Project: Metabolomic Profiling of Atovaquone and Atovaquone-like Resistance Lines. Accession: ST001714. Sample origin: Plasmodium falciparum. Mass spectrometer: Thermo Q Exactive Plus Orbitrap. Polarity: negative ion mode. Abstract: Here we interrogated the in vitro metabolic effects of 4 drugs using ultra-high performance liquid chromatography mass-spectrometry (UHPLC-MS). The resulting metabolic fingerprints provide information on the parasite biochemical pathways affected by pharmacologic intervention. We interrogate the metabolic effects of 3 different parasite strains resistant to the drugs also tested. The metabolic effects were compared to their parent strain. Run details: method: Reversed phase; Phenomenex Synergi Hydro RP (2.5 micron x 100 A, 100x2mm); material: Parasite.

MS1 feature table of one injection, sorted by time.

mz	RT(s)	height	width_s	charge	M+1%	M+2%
419.292	1238	2.0e5	10	1	23	-
473.396	1238	1.6e5	18	-	-	-
339.302	1238	1.5e5	9	1	19	-
337.287	1238	1.3e5	7	1	24	-
361.271	1238	1.2e5	9	1	16	-
368.244	1238	1.2e5	7	1	21	-
498.428	1238	1.0e5	25	-	-	-
414.287	1238	7.5e4	9	-	-	-
379.297	1238	7.3e4	11	-	-	-
493.365	1238	6.3e4	9	-	-	-
373.263	1238	5.6e4	12	-	-	-
744.955	1239	1.2e5	6	1	16	-
342.131	1239	9.0e4	19	-	-	-
449.352	1239	8.8e4	20	1	27	-
365.281	1240	1.8e5	7	1	22	-
321.174	1240	1.2e5	6	1	17	-
279.164	1240	1.1e5	7	-	-	-
466.365	1240	6.4e4	7	-	-	-
335.271	1240	5.5e4	8	-	-	-
457.401	1241	1.9e5	7	1	28	-
451.355	1241	9.6e4	7	1	30	-
433.357	1241	7.8e4	7	1	22	25
411.360	1241	6.6e4	13	-	-	-
397.380	1241	5.3e4	8	-	-	-
327.112	1241	1.6e5	13	1	14	11
369.159	1241	6.6e4	13	-	-	-
293.187	1242	2.4e5	6	1	17	-
281.107	1242	2.4e5	14	1	10	17
441.334	1242	2.1e5	10	1	26	-
485.279	1242	1.1e5	6	1	26	31
317.084	1242	6.0e4	15	-	-	-
320.224	1243	5.8e4	9	-	-	-
413.375	1244	2.9e5	11	1	28	-
359.256	1245	2.3e5	6	1	18	-
258.207	1245	1.8e5	7	1	15	-
376.323	1245	1.5e5	7	1	26	-
353.201	1246	2.5e5	6	1	17	-
431.341	1246	1.7e5	8	1	24	29
542.454	1246	1.3e5	29	1	30	-
519.399	1246	7.0e4	11	1	24	-
455.350	1246	5.8e4	31	-	-	-
364.233	1246	5.4e4	7	1	34	47
421.380	1246	1.9e5	15	-	-	-
334.239	1246	1.4e5	6	1	18	-
395.365	1246	6.6e4	11	1	27	-
390.248	1247	1.4e5	6	1	21	57
350.234	1247	1.1e5	7	-	-	-
428.313	1247	1.1e5	9	1	18	-
389.252	1247	7.1e4	6	-	-	-
510.428	1247	6.3e4	21	-	-	-
407.328	1248	9.5e4	29	1	25	-
423.075	1248	5.7e4	5	-	-	-
429.334	1250	1.6e5	12	1	22	-
336.219	1250	1.2e5	7	1	20	-
477.317	1250	1.0e5	6	1	21	-
342.265	1250	8.0e4	8	-	-	-
391.310	1250	7.4e4	9	-	-	-
443.305	1250	6.1e4	21	-	-	-
422.384	1250	5.7e4	15	-	-	-
476.320	1250	5.5e4	6	-	-	-
475.262	1251	2.1e5	5	1	30	-
397.227	1251	1.2e5	6	1	18	-
380.281	1251	6.2e4	18	-	-	-
398.291	1251	5.8e4	71	-	-	-
324.255	1251	4.6e4	8	-	-	-
658.592	1251	8.3e4	7	1	43	-
517.459	1251	5.7e4	14	1	30	-
702.599	1252	1.8e5	7	1	41	-
701.603	1252	8.2e4	6	-	-	-
998.712	1252	8.1e4	7	1	61	-
347.234	1252	6.3e4	6	-	-	-
403.333	1252	5.0e4	10	-	-	-
421.227	1253	5.8e4	6	-	-	-
554.527	1253	1.2e5	7	-	-	-
483.381	1253	9.3e4	9	1	25	-
262.181	1253	8.4e4	7	-	-	-
405.268	1253	5.3e4	23	-	-	-
376.263	1254	1.3e5	6	1	19	31
441.253	1254	6.0e4	7	-	-	-
265.181	1254	5.9e4	7	-	-	-
354.265	1256	1.7e5	11	1	22	-
429.370	1256	1.2e5	7	1	26	-
794.951	1256	5.7e4	5	-	-	-
433.308	1257	1.3e5	12	1	27	16
499.376	1257	5.4e4	9	-	-	-
295.228	1257	4.9e4	17	-	-	-
512.443	1257	2.9e5	15	1	30	-
399.360	1257	2.6e5	21	1	27	-
404.305	1257	1.5e5	6	-	-	-
368.329	1257	1.1e5	6	1	23	-
344.280	1257	9.0e4	7	-	-	-
291.197	1257	6.8e4	6	-	-	-
313.239	1257	5.1e4	9	-	-	-
382.260	1257	5.0e4	7	-	-	-
414.315	1258	1.5e5	6	-	-	-
317.251	1258	1.3e5	18	1	18	-
457.365	1258	9.2e4	18	-	-	-
401.339	1258	7.6e4	22	-	-	-
433.321	1258	7.3e4	9	1	26	29
377.258	1258	5.5e4	13	-	-	-
